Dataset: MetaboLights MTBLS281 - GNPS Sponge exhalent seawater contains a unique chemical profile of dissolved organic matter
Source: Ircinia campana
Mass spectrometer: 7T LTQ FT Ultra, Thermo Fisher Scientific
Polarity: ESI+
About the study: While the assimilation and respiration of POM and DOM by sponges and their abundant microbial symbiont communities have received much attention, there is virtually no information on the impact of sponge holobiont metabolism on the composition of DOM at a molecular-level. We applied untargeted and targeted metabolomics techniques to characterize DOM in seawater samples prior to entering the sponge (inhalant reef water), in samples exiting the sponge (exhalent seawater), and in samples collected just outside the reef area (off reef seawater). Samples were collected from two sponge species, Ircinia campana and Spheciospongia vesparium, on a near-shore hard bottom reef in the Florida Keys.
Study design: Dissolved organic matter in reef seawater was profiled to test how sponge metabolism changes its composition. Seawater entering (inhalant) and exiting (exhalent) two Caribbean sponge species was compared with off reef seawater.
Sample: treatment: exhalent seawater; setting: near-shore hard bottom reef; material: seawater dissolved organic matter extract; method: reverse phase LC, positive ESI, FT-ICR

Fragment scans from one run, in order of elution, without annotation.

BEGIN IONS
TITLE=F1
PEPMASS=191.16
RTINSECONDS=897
58.9613 214
114.9487 530
120.9461 74
131.1752 130
133.1313 92
135.1033 57
144.9184 112
146.9960 208
148.9305 428
149.8631 467
158.1124 61
163.0046 467
167.7947 44
173.0487 999
174.0684 45
174.9328 45
END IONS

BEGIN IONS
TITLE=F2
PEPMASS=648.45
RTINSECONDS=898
265.1335 52
316.1265 46
323.0540 248
381.0165 118
439.6916 41
554.9069 55
570.0982 47
576.0209 76
598.2690 44
603.1469 42
604.4973 92
605.1056 67
612.1757 180
612.8596 82
630.1939 780
631.1861 999
639.1404 60
END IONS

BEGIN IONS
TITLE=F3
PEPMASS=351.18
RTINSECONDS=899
206.1118 42
262.9766 48
277.1815 75
287.1764 116
305.1076 158
307.0710 49
315.1619 176
333.0391 999
333.8019 131
END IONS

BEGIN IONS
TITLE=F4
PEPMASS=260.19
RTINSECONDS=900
156.0640 446
174.1834 53
189.1010 76
200.0134 108
200.9717 82
202.0790 62
214.1315 166
215.0801 362
216.0095 153
217.0585 66
218.1270 464
224.0192 76
225.1960 59
228.0794 55
232.0432 220
241.9809 999
242.9378 319
245.2693 54
END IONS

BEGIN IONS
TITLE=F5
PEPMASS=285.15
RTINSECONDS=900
197.1683 55
221.1802 50
225.0355 56
239.1431 141
243.0784 45
249.0795 122
257.1248 102
267.0164 999
268.0352 79
END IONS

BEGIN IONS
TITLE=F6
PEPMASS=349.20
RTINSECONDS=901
221.1808 42
271.1997 40
287.2299 40
289.1574 56
295.0442 41
303.1279 204
304.0581 66
313.1162 209
317.2354 44
331.1370 999
332.0245 76
END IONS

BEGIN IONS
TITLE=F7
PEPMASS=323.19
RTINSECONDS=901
241.1358 50
259.2017 66
261.2666 41
263.1158 92
276.9862 183
278.0247 44
279.1182 58
287.2232 204
295.0340 54
305.1245 999
306.1025 56
END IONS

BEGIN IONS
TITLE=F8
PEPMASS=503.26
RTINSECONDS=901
439.0854 120
441.3183 43
449.1969 77
456.9761 124
457.9178 90
459.1519 124
467.1297 196
471.2694 64
475.1897 55
484.5277 47
485.1176 999
486.1694 134
END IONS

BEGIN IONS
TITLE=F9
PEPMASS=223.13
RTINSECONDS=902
137.0131 110
148.9954 60
151.0230 50
163.0783 171
165.0625 145
177.0699 219
179.0571 46
181.0843 81
195.0815 174
205.0292 999
205.9698 43
END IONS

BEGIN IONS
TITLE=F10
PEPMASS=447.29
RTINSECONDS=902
331.3555 47
383.1992 63
387.0979 63
389.1760 145
401.1803 127
403.2499 66
411.2045 206
419.2312 56
428.1270 56
429.0291 999
430.2605 108
447.2932 902
END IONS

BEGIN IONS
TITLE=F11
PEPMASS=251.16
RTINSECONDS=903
108.9319 50
134.9785 41
163.1312 42
177.0999 40
179.0884 49
191.2002 81
193.1148 77
205.0892 109
207.2106 47
209.2142 56
215.0637 82
221.1149 58
223.2062 70
233.0933 999
END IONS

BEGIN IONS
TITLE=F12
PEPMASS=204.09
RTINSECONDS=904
125.9403 474
137.9519 68
144.0290 49
158.1679 56
161.9055 72
168.0530 354
176.1324 90
186.0365 999
END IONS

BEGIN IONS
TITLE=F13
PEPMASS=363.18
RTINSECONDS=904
235.1418 65
299.0419 73
303.1161 53
317.0690 131
319.2265 46
327.1333 121
331.9529 40
344.2272 46
345.0938 999
346.0403 51
END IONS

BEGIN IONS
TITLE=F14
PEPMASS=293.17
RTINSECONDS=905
211.1382 41
219.1794 373
220.0540 199
229.0247 68
233.0499 73
247.1160 225
249.1076 54
256.9607 104
265.1063 124
275.0818 999
275.9545 57
END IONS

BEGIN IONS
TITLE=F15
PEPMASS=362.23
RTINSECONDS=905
183.0580 67
185.0968 72
199.1969 65
239.1454 81
249.1891 76
281.2556 64
284.2809 73
298.1929 97
299.1205 99
302.1546 69
308.2564 111
316.0744 165
317.1740 172
318.2003 89
319.1649 112
326.2256 191
344.1002 999
345.0655 466
END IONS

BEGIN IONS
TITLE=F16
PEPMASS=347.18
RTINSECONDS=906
283.1541 105
285.2399 49
287.0823 65
292.9764 47
301.1319 185
303.0740 58
311.0573 140
329.0965 999
330.1728 52
END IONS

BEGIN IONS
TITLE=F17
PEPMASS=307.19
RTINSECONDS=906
233.0132 48
243.1474 52
247.1728 81
261.0742 263
263.1200 47
271.1119 348
289.0934 999
289.9061 106
END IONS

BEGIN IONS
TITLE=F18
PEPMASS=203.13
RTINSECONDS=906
133.1577 59
147.0594 68
156.8579 47
158.9632 107
161.0427 192
175.1168 159
185.0498 999
END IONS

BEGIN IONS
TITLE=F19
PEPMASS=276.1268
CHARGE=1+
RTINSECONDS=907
176.1303 42
215.9991 100
217.0986 56
220.0425 82
230.0980 125
231.0204 47
233.2291 45
234.1659 62
240.2314 55
248.0548 194
258.0945 999
258.9876 96
261.1559 44
END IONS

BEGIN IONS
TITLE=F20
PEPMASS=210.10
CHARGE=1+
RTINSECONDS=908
148.9357 312
149.9824 999
154.0848 59
158.0463 56
159.1196 197
163.0568 89
164.0264 530
168.1192 41
182.0179 44
191.9958 834
193.0062 45
210.1020 134
END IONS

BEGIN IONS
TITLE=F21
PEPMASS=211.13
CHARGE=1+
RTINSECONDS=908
138.9739 102
147.1191 116
149.1128 60
150.9599 520
153.0114 73
158.1038 47
165.0060 335
169.0786 152
175.0241 93
183.1523 95
193.0476 999
194.0283 73
END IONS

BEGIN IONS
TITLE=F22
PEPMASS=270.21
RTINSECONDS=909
167.9830 48
191.9631 53
198.0760 78
210.1445 43
224.2280 83
225.0813 116
234.1444 170
235.1139 43
242.0893 66
252.0529 999
253.1323 198
END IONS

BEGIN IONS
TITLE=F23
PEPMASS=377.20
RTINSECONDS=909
249.0916 77
313.0768 81
317.0446 72
331.0952 191
331.9686 54
333.1228 52
341.1508 171
358.1552 61
359.0382 999
360.0347 78
END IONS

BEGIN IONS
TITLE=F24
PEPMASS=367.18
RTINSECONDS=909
305.3178 48
321.1165 151
322.0737 111
331.1074 283
338.9734 63
348.1069 95
349.0988 999
350.1793 149
END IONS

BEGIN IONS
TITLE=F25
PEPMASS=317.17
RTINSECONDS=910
243.0277 95
253.1521 75
257.1061 119
271.1335 188
272.1355 48
273.1149 86
275.1927 65
281.1242 143
289.2385 113
299.0496 999
END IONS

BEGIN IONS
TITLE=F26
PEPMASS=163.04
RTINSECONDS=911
73.0266 61
91.0372 84
93.0341 59
107.0014 274
119.1245 57
121.0590 427
121.9896 198
132.8877 999
134.9623 646
144.9980 720
148.1355 98
END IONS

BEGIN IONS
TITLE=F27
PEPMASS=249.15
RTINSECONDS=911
175.1171 52
189.0728 132
193.0226 113
203.1601 145
205.0479 44
207.0483 64
213.0292 43
221.1114 53
231.0209 999
END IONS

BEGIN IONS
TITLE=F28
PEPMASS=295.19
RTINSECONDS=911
235.0709 92
249.0424 152
251.1460 58
253.0358 69
259.0739 115
267.1462 47
277.0197 999
278.0450 44
END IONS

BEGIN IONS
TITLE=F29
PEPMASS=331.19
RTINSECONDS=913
203.0704 60
231.0382 174
257.0637 57
267.1154 77
271.2576 87
285.1360 214
287.1446 55
295.0911 113
303.1330 59
313.0951 999
END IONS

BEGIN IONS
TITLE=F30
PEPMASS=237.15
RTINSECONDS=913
149.0611 57
159.1040 101
161.0839 45
162.9912 54
165.0070 53
173.1697 52
175.0644 46
177.1435 152
179.0410 91
191.0651 284
195.1235 143
201.0970 104
209.0226 134
219.0976 999
END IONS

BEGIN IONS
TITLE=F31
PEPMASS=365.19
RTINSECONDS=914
301.1696 81
305.1190 63
319.1033 160
320.1487 48
320.9106 64
329.1478 195
337.0301 59
346.2667 118
347.1074 999
348.0465 85
END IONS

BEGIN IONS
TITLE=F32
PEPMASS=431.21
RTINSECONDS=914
349.1979 44
367.2127 75
371.1850 68
385.1904 130
386.2288 79
387.1822 108
395.2316 166
412.0872 88
413.0855 999
413.9916 144
END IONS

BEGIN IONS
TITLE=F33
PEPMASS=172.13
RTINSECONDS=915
87.9256 981
128.0451 91
129.9531 999
END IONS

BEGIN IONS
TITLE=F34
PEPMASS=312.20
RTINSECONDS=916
186.2098 66
214.0399 64
226.0457 97
241.1495 299
248.1400 212
249.1686 201
252.1031 122
266.1380 225
267.0467 634
268.1267 78
269.0757 93
270.9930 62
276.1621 114
276.9212 99
280.0322 154
284.1393 76
294.0742 999
294.9918 382
END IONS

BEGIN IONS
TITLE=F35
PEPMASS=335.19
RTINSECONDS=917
271.2049 89
275.2587 52
277.1495 41
289.1427 219
299.0879 187
317.0664 999
318.0348 42
335.1907 65
END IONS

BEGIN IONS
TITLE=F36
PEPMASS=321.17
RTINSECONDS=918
219.1759 44
247.1261 55
257.1498 123
261.0680 83
275.1026 135
277.2040 41
285.1486 199
289.2188 43
303.1181 999
END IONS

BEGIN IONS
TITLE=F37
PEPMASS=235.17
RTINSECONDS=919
109.0798 71
127.0374 50
133.0632 42
148.9685 51
161.1227 41
163.0879 44
164.9696 51
175.0564 183
177.0923 48
179.0401 249
189.0628 156
191.0369 92
193.0234 115
199.1029 68
207.0010 125
217.0512 999
END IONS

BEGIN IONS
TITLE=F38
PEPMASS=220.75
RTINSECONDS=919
135.0573 83
151.0406 72
160.0841 100
161.1450 163
162.1878 53
163.0384 77
164.0828 53
164.9839 90
174.1354 67
175.0497 200
177.1991 134
178.0455 78
179.0817 216
192.0468 67
193.0216 187
202.0561 338
203.0075 999
204.1508 97
END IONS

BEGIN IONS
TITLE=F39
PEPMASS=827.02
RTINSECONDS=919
430.1499 120
486.3939 58
546.1589 69
596.2853 56
654.3136 57
698.2686 52
699.3616 106
746.2194 52
763.1469 62
767.3726 85
767.9784 64
781.2225 131
781.9655 53
790.2894 137
791.1672 363
808.2781 999
809.2032 666
810.2075 53
END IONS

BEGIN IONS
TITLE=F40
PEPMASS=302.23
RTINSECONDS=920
142.9727 424
207.0904 86
235.1214 163
242.2473 84
243.1999 78
244.2477 68
252.7613 999
256.1315 121
257.1682 225
258.1350 87
260.1062 112
266.0444 113
267.0566 191
274.0490 68
275.0107 97
284.0658 901
285.0027 224
287.0410 61
END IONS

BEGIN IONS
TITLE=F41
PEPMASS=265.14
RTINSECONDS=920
177.1591 43
187.0485 51
201.0848 47
205.1693 136
207.0449 60
209.2161 55
215.1671 41
219.0812 240
223.2239 62
229.1193 89
233.1346 43
237.1051 162
247.0060 999
END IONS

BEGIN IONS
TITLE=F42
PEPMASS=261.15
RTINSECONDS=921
146.9913 89
156.0255 42
177.0506 55
187.1783 90
197.1435 52
201.1007 432
203.1050 50
204.9949 128
215.0654 320
216.9913 132
219.0047 134
225.0164 82
233.0856 82
243.1260 999
243.8808 48
END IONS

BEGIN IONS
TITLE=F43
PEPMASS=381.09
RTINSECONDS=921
235.0748 104
253.1291 45
301.0688 68
319.1960 44
321.1053 98
335.2122 228
337.1712 86
345.0997 128
349.0601 58
353.1882 78
362.1459 52
362.9825 999
364.1662 91
END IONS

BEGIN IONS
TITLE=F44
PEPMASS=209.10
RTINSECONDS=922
148.9062 973
150.9911 41
158.0578 74
162.9989 323
167.0803 66
181.1108 58
191.0365 999
END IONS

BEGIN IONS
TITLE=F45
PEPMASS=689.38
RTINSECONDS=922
333.1269 99
381.0778 51
539.1738 75
561.2055 44
607.3648 65
609.4112 66
631.3030 46
642.7374 45
643.4437 64
644.2762 68
645.1961 69
646.1406 52
653.2604 155
671.0023 999
671.9411 52
672.4676 52
678.3398 69
679.8618 157
END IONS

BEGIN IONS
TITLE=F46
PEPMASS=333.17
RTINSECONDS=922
205.1222 50
259.1108 47
269.1952 55
273.1297 62
287.1472 215
289.2037 42
291.0459 40
297.0395 135
305.2585 46
315.0965 999
END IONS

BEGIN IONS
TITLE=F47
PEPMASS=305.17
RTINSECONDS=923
145.1029 62
191.0230 58
199.1400 46
207.1273 66
227.0954 56
241.0956 54
245.0305 140
247.1334 52
251.1133 60
258.1467 46
259.1250 214
263.0725 101
269.1295 203
277.0560 83
286.0648 63
287.0597 999
288.0261 51
END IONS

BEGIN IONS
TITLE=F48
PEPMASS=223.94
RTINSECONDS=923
128.0567 93
130.1487 105
149.0358 196
150.0469 141
151.1131 126
163.0430 232
164.0496 105
164.9990 254
177.0190 322
178.1796 153
178.9553 106
179.9273 128
181.1464 120
182.8995 146
195.0969 171
196.0433 220
205.0269 999
206.1596 697
END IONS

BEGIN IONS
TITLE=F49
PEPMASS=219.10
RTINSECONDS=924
82.8744 332
94.9211 63
118.9122 999
137.1195 53
159.0523 99
161.0505 75
173.0791 128
175.0656 63
176.9964 156
191.1185 115
201.0462 383
203.1036 235
END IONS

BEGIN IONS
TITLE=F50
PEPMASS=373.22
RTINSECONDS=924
246.1595 45
255.1273 53
273.0400 63
309.2210 89
310.0991 40
311.2090 41
313.1624 416
314.3092 64
327.0771 172
328.1662 56
329.0623 79
330.0851 45
337.1089 202
354.1636 111
355.0941 999
356.1544 199
END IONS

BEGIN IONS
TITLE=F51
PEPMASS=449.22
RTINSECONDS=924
322.1175 47
385.1125 84
403.0832 151
405.1440 82
413.0696 215
430.1292 83
431.1578 999
432.0861 117
END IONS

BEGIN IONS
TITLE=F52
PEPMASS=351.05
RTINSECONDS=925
100.8996 43
161.1469 47
205.0785 228
287.0904 70
291.1375 72
305.0165 124
315.1097 152
332.1694 146
333.0621 999
334.1666 59
END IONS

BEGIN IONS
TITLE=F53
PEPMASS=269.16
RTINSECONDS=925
175.1977 72
179.0172 79
190.9964 41
193.0637 41
199.1655 77
201.1183 73
207.0566 43
217.1537 157
219.2284 54
223.0455 73
233.0455 141
250.9994 999
END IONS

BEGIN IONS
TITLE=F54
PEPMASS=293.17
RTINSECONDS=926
219.0608 157
220.1131 59
231.0567 41
233.0145 79
237.0575 50
247.1154 163
249.2670 41
251.0635 60
257.1116 92
265.1366 72
275.0886 999
276.0908 45
END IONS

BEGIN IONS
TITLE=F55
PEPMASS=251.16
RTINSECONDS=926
163.0972 43
173.0647 63
177.0691 46
187.1481 45
191.1423 92
193.1663 65
201.1021 72
205.1290 110
208.9963 83
215.0565 103
223.1214 92
233.0690 999
END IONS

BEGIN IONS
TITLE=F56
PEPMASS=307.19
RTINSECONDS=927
233.1483 45
243.2002 57
245.0357 41
246.9976 59
248.9188 60
260.9867 163
271.1493 103
289.1024 999
290.0789 54
END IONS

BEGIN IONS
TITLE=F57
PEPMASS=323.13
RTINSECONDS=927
209.0963 43
235.1692 173
245.1301 73
263.1202 999
267.1055 129
277.1103 689
279.1740 41
287.1545 111
291.0867 132
295.1192 581
304.2209 70
305.0740 925
END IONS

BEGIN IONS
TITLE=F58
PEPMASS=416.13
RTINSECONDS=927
253.0716 211
305.0376 85
322.7683 124
334.9461 54
352.1993 122
353.0528 125
354.2473 57
357.3413 62
362.9460 64
370.2592 181
371.1541 120
372.2192 125
380.1250 161
380.9384 145
388.3142 68
397.1370 240
398.1575 999
398.9183 113
END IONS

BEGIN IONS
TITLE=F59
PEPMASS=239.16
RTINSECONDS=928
163.0853 52
179.0540 297
193.1627 89
197.0141 62
203.0121 62
211.1964 63
221.0342 999
END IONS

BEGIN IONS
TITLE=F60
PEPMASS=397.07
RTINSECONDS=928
200.9775 60
251.0745 218
269.1349 281
333.1570 76
350.2754 42
351.1081 120
351.9707 45
361.1922 80
378.0928 56
378.9830 999
380.1564 49
END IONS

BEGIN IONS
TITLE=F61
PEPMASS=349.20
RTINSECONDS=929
285.2003 81
289.0371 54
291.0547 52
303.1082 132
313.1358 163
331.0922 999
332.1480 89
END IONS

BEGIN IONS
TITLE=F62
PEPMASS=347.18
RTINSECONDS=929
269.2400 44
273.1556 66
283.2726 50
285.2224 51
301.1555 171
302.0846 43
303.1039 57
311.0777 150
329.0939 999
330.0299 62
END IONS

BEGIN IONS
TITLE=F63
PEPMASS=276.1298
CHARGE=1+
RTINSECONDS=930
188.1602 68
204.0700 80
216.0531 135
218.2316 55
230.1510 248
231.0763 76
232.1936 46
233.1235 49
234.1248 87
240.1743 71
241.2664 42
248.0718 144
257.1706 93
258.0679 999
259.0217 308
261.2911 48
END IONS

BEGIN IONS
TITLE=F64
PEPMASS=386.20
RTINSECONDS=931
323.0934 999
324.2411 48
339.9999 179
340.9696 93
342.2272 70
343.0313 57
350.1291 93
351.2380 67
356.8734 46
358.2188 58
368.0627 620
369.0971 186
END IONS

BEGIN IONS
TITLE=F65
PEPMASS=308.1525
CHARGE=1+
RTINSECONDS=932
113.9606 47
204.0788 999
218.0888 67
232.0765 259
263.1181 41
266.0685 101
289.1534 133
290.0343 213
291.0069 58
END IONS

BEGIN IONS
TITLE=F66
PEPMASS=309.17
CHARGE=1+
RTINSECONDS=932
204.0478 216
205.0007 193
232.0292 47
249.0493 51
263.0416 139
266.9954 53
273.1382 104
281.1435 49
291.0900 999
END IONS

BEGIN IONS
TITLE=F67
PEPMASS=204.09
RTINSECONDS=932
125.8997 608
138.0020 113
144.0674 77
162.1909 78
167.9941 351
176.0056 54
185.9429 999
187.0890 51
189.0446 44
END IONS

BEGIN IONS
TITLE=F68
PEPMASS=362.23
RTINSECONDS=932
299.0083 78
316.1584 81
317.0981 132
326.2492 89
327.1394 52
344.1198 999
345.1339 356
END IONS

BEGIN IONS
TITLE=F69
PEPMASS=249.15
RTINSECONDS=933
161.1504 46
175.0374 60
185.1162 56
187.0600 49
189.0547 107
192.9909 209
203.1144 270
205.1344 53
207.1786 113
212.9859 55
221.0789 92
231.0631 999
232.1304 42
END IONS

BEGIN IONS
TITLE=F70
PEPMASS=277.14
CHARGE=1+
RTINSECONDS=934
149.9663 45
187.1578 44
189.0133 48
199.0909 55
203.0741 78
213.0044 78
215.0553 57
216.9705 150
218.9818 59
231.0305 249
232.1755 60
233.0700 61
235.2019 151
241.0770 98
249.2193 139
259.0667 999
END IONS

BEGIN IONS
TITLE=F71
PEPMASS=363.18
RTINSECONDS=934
235.1521 40
299.1083 94
301.1532 44
303.1042 46
317.1442 95
319.1842 44
327.1924 132
344.2123 103
345.1039 999
END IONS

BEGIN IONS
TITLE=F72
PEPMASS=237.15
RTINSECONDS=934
163.0832 52
165.1269 42
175.1477 41
177.0979 137
179.0525 199
180.9961 184
191.1529 137
195.0104 76
198.9801 43
201.0982 58
209.0863 69
219.0770 999
220.0646 41
END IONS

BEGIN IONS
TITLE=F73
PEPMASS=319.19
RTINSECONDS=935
241.0924 46
245.0636 49
255.1812 84
257.1924 46
259.1400 70
265.1016 45
273.0227 174
275.0541 67
283.1368 152
301.0882 999
302.0573 62
END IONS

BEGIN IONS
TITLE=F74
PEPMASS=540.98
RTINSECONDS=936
458.7446 64
477.1328 132
479.1112 55
493.9818 61
494.8788 83
496.3204 40
497.2432 98
504.1379 68
505.0007 459
513.2727 47
522.1105 470
522.9882 999
524.0601 61
END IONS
